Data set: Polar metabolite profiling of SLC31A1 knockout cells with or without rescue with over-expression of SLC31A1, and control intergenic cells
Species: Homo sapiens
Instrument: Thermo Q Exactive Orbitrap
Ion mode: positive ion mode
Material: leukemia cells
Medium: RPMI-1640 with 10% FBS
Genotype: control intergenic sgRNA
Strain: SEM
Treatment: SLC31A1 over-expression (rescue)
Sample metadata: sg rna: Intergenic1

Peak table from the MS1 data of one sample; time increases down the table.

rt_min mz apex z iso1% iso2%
3.67 203.093 4.3e5 - - -
3.67 210.088 4.2e5 - - -
3.67 264.109 4.0e5 - - -
3.67 289.141 3.8e5 - - -
3.67 212.139 3.7e5 - - -
3.67 286.141 3.4e5 - - -
3.67 252.146 3.4e5 - - -
3.67 281.136 3.3e5 - - -
3.67 244.131 3.2e5 - - -
3.67 136.051 3.1e5 - - -
3.70 212.079 3.6e5 - - -
3.75 421.201 5.2e5 - - -
3.75 396.169 5.0e5 - - -
3.75 115.095 3.2e5 - - -
3.75 734.569 3.1e5 - - -
3.75 668.973 3.1e5 - - -
3.78 335.106 9.0e5 - - -
3.78 175.083 7.5e5 - - -
3.78 273.000 5.3e5 - - -
3.78 150.076 5.0e5 - - -
3.78 150.113 3.7e5 - - -
3.83 353.117 9.2e5 - - -
3.83 409.017 8.4e5 - - -
3.83 474.010 6.5e5 - - -
3.83 478.954 5.8e5 - - -
3.83 421.100 3.4e5 - - -
3.86 126.091 2.2e6 - - -
3.86 410.941 9.0e5 - - -
3.86 254.096 8.8e5 - - -
3.86 301.137 5.6e5 - - -
3.88 124.082 1.0e6 - - -
3.88 445.946 6.1e5 - - -
3.88 98.079 3.4e5 - - -
3.91 418.962 1.8e6 1 17 -
3.91 172.110 1.2e6 - - -
3.91 567.086 9.3e5 - - -
3.91 172.060 6.2e5 - - -
3.94 154.086 1.6e6 - - -
3.94 221.121 7.4e5 - - -
3.94 841.951 4.9e5 - - -
3.94 449.970 4.0e5 - - -
3.96 171.120 8.8e5 - - -
3.99 158.190 5.8e5 - - -
3.99 238.180 4.5e5 - - -
3.99 363.047 3.6e5 - - -
4.01 186.222 2.6e6 1 19 -
4.01 171.106 1.1e6 - - -
4.01 112.051 8.6e5 - - -
4.01 171.107 8.4e5 - - -
4.01 218.139 7.1e5 - - -
4.01 199.083 3.6e5 - - -
4.01 156.066 3.2e5 - - -
4.04 195.077 1.4e6 - - -
4.04 227.049 1.4e6 - - -
4.04 139.050 9.7e5 - - -
4.04 186.087 6.5e5 - - -
4.04 354.123 6.0e5 - - -
4.04 424.027 5.3e5 - - -
4.04 239.114 4.1e5 - - -
4.04 210.088 3.9e5 - - -
4.04 225.135 3.7e5 - - -
4.04 180.096 3.7e5 - - -
4.04 201.098 3.6e5 - - -
4.07 434.936 4.8e5 - - -
4.07 173.120 4.1e5 - - -
4.09 179.112 3.7e5 - - -
4.12 117.066 2.0e6 - - -
4.12 131.082 1.6e6 - - -
4.12 146.092 7.1e5 - - -
4.12 180.077 7.0e5 - - -
4.12 200.103 5.3e5 - - -
4.12 209.140 4.3e5 - - -
4.12 110.060 3.7e5 - - -
4.12 226.130 3.6e5 - - -
4.12 254.125 3.1e5 - - -
4.15 96.068 1.1e6 - - -
4.15 72.068 3.3e5 - - -
4.20 191.093 8.0e5 - - -
4.23 117.085 1.7e6 - - -
4.23 157.061 1.4e6 - - -
4.23 172.110 9.2e5 - - -
4.23 241.155 8.2e5 - - -
4.23 99.068 5.4e5 - - -
4.23 98.075 4.2e5 - - -
4.23 195.135 3.5e5 - - -
4.25 85.079 5.6e5 - - -
4.25 82.065 3.3e5 - - -
4.28 241.064 2.2e6 - - -
4.28 225.069 1.5e6 - - -
4.28 207.124 9.2e5 - - -
4.28 295.050 6.0e5 - - -
4.28 307.050 5.7e5 - - -
4.30 124.082 7.3e5 - - -
4.36 98.068 3.6e5 - - -
4.38 186.124 3.6e6 1 10 -
4.38 241.064 3.3e6 - - -
4.38 127.087 2.5e6 - - -
4.38 170.092 2.4e6 - - -
4.38 193.109 2.3e6 - - -
4.38 168.113 2.1e6 - - -
4.38 195.077 2.1e6 - - -
4.38 225.069 2.0e6 - - -
4.38 479.033 1.9e6 - - -
4.38 197.103 1.8e6 - - -
4.38 294.054 1.6e6 - - -
4.38 227.049 1.5e6 - - -
4.38 184.108 1.3e6 - - -
4.38 452.022 1.3e6 - - -
4.38 209.103 1.3e6 - - -
4.38 185.103 1.3e6 - - -
4.38 207.124 1.2e6 - - -
4.38 211.119 1.2e6 - - -
4.38 236.114 1.2e6 - - -
4.38 205.109 1.2e6 - - -
4.38 182.093 1.2e6 - - -
4.38 218.104 1.1e6 - - -
4.38 232.119 1.1e6 - - -
4.38 201.087 1.1e6 - - -
4.38 518.045 1.0e6 - - -
4.38 222.099 1.0e6 - - -
4.38 224.114 1.0e6 - - -
4.38 178.098 9.8e5 - - -
4.38 222.135 9.3e5 - - -
4.38 199.119 9.1e5 - - -
4.38 250.130 9.0e5 - - -
4.38 141.102 8.9e5 - - -
4.38 196.108 8.9e5 - - -
4.38 180.113 8.8e5 - - -
4.38 210.099 8.7e5 - - -
4.38 235.130 8.7e5 - - -
4.38 238.130 8.5e5 - - -
4.38 263.125 8.1e5 - - -
4.38 247.130 7.9e5 - - -
4.38 300.065 6.3e5 - - -
4.38 181.991 5.5e5 - - -
4.38 493.049 4.7e5 - - -
4.38 166.061 4.5e5 - - -
4.38 219.099 4.1e5 - - -
4.38 127.062 4.0e5 - - -
4.38 286.141 3.9e5 - - -
4.38 244.131 3.5e5 - - -
4.38 257.023 3.5e5 - - -
4.38 287.016 3.4e5 - - -
4.38 171.120 3.3e5 - - -
4.38 258.146 3.2e5 - - -
4.38 238.093 3.2e5 - - -
4.41 171.160 3.1e5 - - -
4.44 520.060 8.2e5 - - -
4.44 124.093 3.6e5 - - -
4.44 124.124 3.1e5 - - -
4.49 81.045 3.8e6 1 5 -
4.49 125.084 1.3e6 - - -
4.49 124.082 9.3e5 - - -
4.49 121.064 6.8e5 - - -
4.52 99.068 6.0e5 - - -
4.52 98.048 4.4e5 - - -
4.52 310.069 3.9e5 - - -
4.52 379.977 3.8e5 - - -
4.54 438.043 6.8e5 - - -
4.54 480.036 3.8e5 - - -
4.54 271.038 3.3e5 - - -
4.54 422.012 3.2e5 - - -
4.57 484.047 8.5e5 - - -
4.57 491.984 5.4e5 - - -
4.57 193.128 3.9e5 - - -
4.59 814.935 1.9e6 1 42 23
4.62 449.022 4.2e5 - - -
4.65 227.049 2.0e6 - - -
4.67 212.038 3.4e5 - - -
4.70 162.076 8.2e5 - - -
4.75 286.066 8.5e5 - - -
4.75 150.086 3.1e5 - - -
4.78 118.065 6.2e5 - - -
4.78 270.091 5.9e5 - - -
4.78 149.060 3.2e5 - - -
4.81 175.110 2.8e6 - - -
4.81 88.076 2.7e6 - - -
4.81 108.044 3.7e5 - - -
4.83 130.159 2.9e6 1 11 -
4.83 128.101 1.3e6 - - -
4.83 103.054 7.4e5 - - -
4.86 339.028 5.3e5 - - -
4.88 183.124 3.8e6 - - -
4.88 211.119 3.8e6 - - -
4.88 153.077 3.7e6 - - -
4.88 175.098 3.7e6 - - -
4.88 158.093 3.6e6 - - -
4.88 141.077 3.6e6 - - -
4.88 180.113 3.6e6 - - -
4.88 191.093 3.5e6 - - -
4.88 195.088 3.5e6 - - -
4.88 114.103 3.5e6 - - -
4.88 172.108 3.5e6 - - -
4.88 165.077 3.5e6 - - -
4.88 116.082 3.4e6 - - -
4.88 182.093 3.4e6 - - -
4.88 168.077 3.4e6 - - -
4.88 164.082 3.4e6 - - -
4.88 232.120 3.4e6 - - -
4.88 202.109 3.3e6 - - -
4.88 183.088 3.3e6 - - -
4.88 205.109 3.3e6 - - -
4.88 223.119 3.2e6 - - -
4.88 102.066 3.2e6 - - -
4.88 141.102 3.1e6 - - -
4.88 164.093 3.1e6 - - -
4.88 178.098 3.0e6 - - -
4.88 176.093 3.0e6 - - -
4.88 152.118 2.9e6 - - -
4.88 185.103 2.9e6 - - -
4.88 74.096 2.9e6 - - -
4.88 100.087 2.9e6 - - -
4.88 123.067 2.9e6 - - -
4.88 144.077 2.9e6 - - -
4.88 234.134 2.8e6 - - -
4.88 236.114 2.7e6 - - -
4.88 189.114 2.7e6 - - -
4.88 141.066 2.7e6 - - -
4.88 222.135 2.7e6 - - -
4.88 86.060 2.6e6 - - -
4.88 218.104 2.6e6 - - -
4.88 294.055 2.6e6 - - -
4.88 182.129 2.5e6 - - -
4.88 113.082 2.5e6 - - -
4.88 250.130 2.4e6 - - -
4.88 196.108 2.4e6 - - -
4.88 224.114 2.3e6 - - -
4.88 162.103 2.3e6 - - -
4.88 221.103 2.3e6 - - -
4.88 161.082 2.3e6 - - -
4.88 196.119 2.3e6 - - -
4.88 216.124 2.3e6 - - -
4.88 124.051 2.2e6 - - -
4.88 113.107 2.2e6 - - -
4.88 123.092 2.2e6 - - -
4.88 199.119 2.2e6 - - -
4.88 238.130 2.2e6 - - -
4.88 142.061 2.2e6 - - -
4.88 159.113 2.2e6 - - -
4.88 134.071 2.2e6 - - -
4.88 233.115 2.2e6 - - -
4.88 89.071 2.2e6 - - -
4.88 171.088 2.1e6 - - -
4.88 153.102 2.1e6 - - -
4.88 180.088 2.1e6 - - -
4.88 194.093 2.1e6 - - -
4.88 155.082 2.1e6 - - -
4.88 157.097 2.0e6 - - -
4.88 222.099 2.0e6 - - -
4.88 164.118 2.0e6 - - -
4.88 108.056 2.0e6 - - -
4.88 219.124 2.0e6 - - -
4.88 227.114 2.0e6 - - -
4.88 191.129 2.0e6 - - -
4.88 209.140 2.0e6 - - -
4.88 235.119 1.9e6 - - -
4.88 127.098 1.9e6 - - -
4.88 150.066 1.9e6 - - -
4.88 188.093 1.9e6 - - -
4.88 247.130 1.9e6 - - -
4.88 146.092 1.9e6 - - -
4.88 192.088 1.9e6 - - -
4.88 248.114 1.9e6 - - -
4.88 198.124 1.8e6 - - -
4.88 217.120 1.8e6 - - -
4.88 246.135 1.8e6 - - -
4.88 225.135 1.8e6 - - -
4.88 245.115 1.8e6 - - -
4.88 170.129 1.8e6 - - -
4.88 235.130 1.8e6 - - -
4.88 259.130 1.8e6 - - -
4.88 210.099 1.8e6 - - -
4.88 207.088 1.7e6 - - -
4.88 277.141 1.7e6 - - -
4.88 244.119 1.7e6 - - -
4.88 186.087 1.7e6 - - -
4.88 182.104 1.7e6 - - -
4.88 225.098 1.7e6 - - -
4.88 181.072 1.7e6 - - -
4.88 275.125 1.7e6 - - -
4.88 200.103 1.7e6 - - -
4.88 335.081 1.7e6 - - -
4.88 117.102 1.6e6 - - -
4.88 261.146 1.6e6 - - -
4.88 121.076 1.6e6 - - -
4.88 177.077 1.6e6 - - -
4.88 180.077 1.6e6 - - -
4.88 295.050 1.6e6 - - -
4.88 212.114 1.5e6 - - -
4.88 171.124 1.5e6 - - -
4.88 239.114 1.5e6 - - -
4.88 208.108 1.5e6 - - -
4.88 187.098 1.5e6 - - -
4.88 100.051 1.5e6 - - -
4.88 169.097 1.5e6 - - -
4.88 151.087 1.5e6 - - -
4.88 157.108 1.4e6 - - -
4.88 127.050 1.4e6 - - -
4.88 210.135 1.4e6 - - -
4.88 234.099 1.4e6 - - -
4.88 237.135 1.4e6 - - -
4.88 229.120 1.4e6 - - -
4.88 263.125 1.4e6 - - -
4.88 266.125 1.4e6 - - -
4.88 188.103 1.4e6 - - -
4.88 123.055 1.4e6 - - -
4.88 221.115 1.4e6 - - -
4.88 135.067 1.3e6 - - -
4.88 231.135 1.3e6 - - -
4.88 198.087 1.3e6 - - -
4.88 251.125 1.3e6 - - -
4.88 204.088 1.3e6 - - -
4.88 218.140 1.3e6 - - -
4.88 273.146 1.3e6 - - -
4.88 158.129 1.3e6 - - -
4.88 203.093 1.2e6 - - -
4.88 179.082 1.2e6 - - -
4.88 152.093 1.2e6 - - -
4.88 198.099 1.2e6 - - -
4.88 214.109 1.2e6 - - -
4.88 249.146 1.2e6 - - -
4.88 219.135 1.2e6 - - -
4.88 252.109 1.2e6 - - -
4.88 169.072 1.2e6 - - -
4.88 212.105 1.2e6 - - -
4.88 230.104 1.2e6 - - -
4.88 115.050 1.2e6 - - -
4.88 280.075 1.1e6 - - -
4.88 130.061 1.1e6 - - -
4.88 174.087 1.1e6 - - -
4.88 173.103 1.1e6 - - -
4.88 203.104 1.1e6 - - -
4.88 282.055 1.1e6 - - -
4.88 75.055 1.1e6 - - -
4.88 270.055 1.1e6 - - -
4.88 176.082 1.1e6 - - -
4.88 153.066 1.0e6 - - -
4.88 190.098 1.0e6 - - -
4.88 233.104 1.0e6 - - -
4.88 230.140 1.0e6 - - -
4.88 254.125 1.0e6 - - -
4.88 298.049 1.0e6 - - -
4.88 199.083 1.0e6 - - -
4.88 228.124 1.0e6 - - -
4.88 337.060 1.0e6 - - -
4.88 219.099 9.9e5 - - -
4.88 243.135 9.9e5 - - -
4.88 172.072 9.9e5 - - -
4.88 321.065 9.9e5 - - -
4.88 160.108 9.8e5 - - -
4.88 251.114 9.6e5 - - -
4.88 102.128 9.5e5 - - -
4.88 157.072 9.4e5 - - -
4.88 215.104 9.4e5 - - -
4.88 166.061 9.3e5 - - -
4.88 187.108 9.2e5 - - -
4.88 120.056 9.1e5 - - -
4.88 308.070 9.1e5 - - -
4.88 267.044 8.9e5 - - -
4.88 205.120 8.9e5 - - -
4.88 237.099 8.8e5 - - -
4.88 143.093 8.5e5 - - -
4.88 256.130 8.4e5 - - -
4.88 208.083 8.4e5 - - -
4.88 239.150 8.4e5 - - -
4.88 269.059 8.3e5 - - -
4.88 323.081 8.1e5 - - -
4.88 201.114 7.9e5 - - -
4.88 99.067 7.4e5 - - -
4.88 132.077 7.2e5 - - -
4.88 307.050 7.2e5 - - -
4.88 151.061 7.1e5 - - -
4.88 149.071 7.0e5 - - -
4.88 98.060 6.9e5 - - -
4.88 348.076 6.8e5 - - -
4.88 244.131 6.8e5 - - -
4.88 184.006 6.6e5 - - -
4.88 296.070 6.6e5 - - -
4.88 323.045 6.6e5 - - -
4.88 270.146 6.5e5 - - -
4.88 467.033 6.5e5 - - -
4.88 310.050 6.4e5 - - -
4.88 200.093 6.3e5 - - -
4.88 334.061 6.3e5 - - -
4.88 165.066 6.3e5 - - -
4.88 326.092 6.3e5 - - -
4.88 231.099 6.1e5 - - -
4.88 191.104 6.1e5 - - -
4.91 378.969 1.9e6 - - -
4.91 506.044 6.9e5 - - -
4.91 504.029 6.7e5 - - -
4.91 395.996 5.9e5 - - -
4.91 477.018 5.5e5 - - -
4.91 453.017 4.7e5 - - -
4.91 491.033 3.9e5 - - -
4.91 485.044 3.5e5 - - -
4.91 466.038 3.2e5 - - -
4.94 363.047 4.7e5 - - -
4.96 338.035 1.1e6 - - -
4.96 409.016 5.2e5 - - -
